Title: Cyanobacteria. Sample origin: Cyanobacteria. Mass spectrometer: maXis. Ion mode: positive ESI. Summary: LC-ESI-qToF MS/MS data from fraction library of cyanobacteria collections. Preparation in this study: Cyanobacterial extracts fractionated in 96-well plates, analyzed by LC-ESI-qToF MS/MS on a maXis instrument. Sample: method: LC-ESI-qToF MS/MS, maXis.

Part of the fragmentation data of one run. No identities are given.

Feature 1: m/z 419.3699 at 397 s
major:
93.0769, 160.1224, 189.2243, 191.1068, 208.1008, 219.0992, 219.1762, 220.1668, 235.1045, 249.0857, 278.1002, 287.1627, 293.1289, 301.1687, 310.1444, 332.2528, 344.1349, 359.1952

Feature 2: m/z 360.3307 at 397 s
major:
145.1017, 217.0810, 229.0828
moderate:
105.0684, 151.0364, 160.9645, 183.1180, 190.0464, 218.1135, 225.0925, 276.1986, 285.2135, 299.6925, 303.1612, 319.9990, 331.2235, 339.9247, 356.2445

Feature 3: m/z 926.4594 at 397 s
major:
830.2506
moderate:
424.0906, 758.1885, 818.2294, 831.2545, 832.2513, 833.2564, 834.2616, 866.2133, 890.2740, 891.2864, 892.2759, 893.2897, 922.0157, 923.0184
minor:
425.0887, 762.1954, 835.2502

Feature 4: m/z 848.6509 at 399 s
major:
694.3185, 695.3317, 696.3289
moderate:
161.1361, 199.0581, 261.1115, 271.1126, 297.1451, 359.1913, 364.2476, 367.1709, 420.8919, 452.2750, 475.0173, 535.3032, 572.2885, 701.7303, 712.2437

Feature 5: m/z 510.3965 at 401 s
major:
450.2551, 507.3228, 508.3297
moderate:
129.0584, 140.0528, 254.2886, 265.0982, 325.1603, 379.3461, 391.8697, 396.2585, 420.1295, 433.2375, 451.2733, 453.5208, 502.2351, 503.1721, 508.8076

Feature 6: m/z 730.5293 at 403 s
major:
385.1670, 552.2969
moderate:
166.1308, 195.1308, 264.0272, 291.1869, 297.0705, 324.8809, 361.2707, 457.3222, 466.2407, 511.2391, 512.2336, 547.4401, 584.2533, 683.3203, 727.4456, 728.4786

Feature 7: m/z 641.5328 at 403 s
major:
639.2786
moderate:
251.2044, 285.1672, 411.2731, 476.2092, 479.3357, 480.3367, 519.2344, 547.2247, 548.2316, 557.2136, 566.2459, 568.2651, 575.2277, 622.2767, 623.3787, 624.3922, 639.4070

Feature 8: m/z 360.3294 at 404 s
major:
93.0713, 134.9916, 141.0202, 163.0087, 204.9470, 221.1339, 224.9557, 230.1277, 231.2550, 236.2139, 286.3008, 293.2074, 299.1952, 300.1550, 335.0270, 339.0676, 358.2802

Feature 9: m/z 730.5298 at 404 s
major:
360.2420, 552.3032, 728.4648
moderate:
194.1191, 287.1775, 306.2121, 391.1345, 451.2323, 452.3193, 457.2632, 465.2378, 479.3333, 507.3602, 511.2400, 512.2497, 526.6208, 553.3107, 635.9610

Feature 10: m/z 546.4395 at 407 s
major:
193.1074, 229.1393, 267.0924, 373.6602, 397.7074, 432.1838, 441.4877, 451.0512, 468.9417, 489.1455, 503.2055, 521.1968, 531.2807, 536.2921, 536.7069, 538.1277, 543.1387, 544.3331

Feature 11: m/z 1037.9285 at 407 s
major:
530.3448
moderate:
531.3463, 532.3532

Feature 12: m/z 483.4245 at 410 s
major:
481.3015
minor:
189.0884, 207.0211, 211.0721, 251.1011, 254.1469, 288.9170, 297.0988, 343.2000, 345.2147, 356.1351, 357.1483, 422.1854, 433.1192, 441.2870, 444.2012, 453.8745, 458.3795
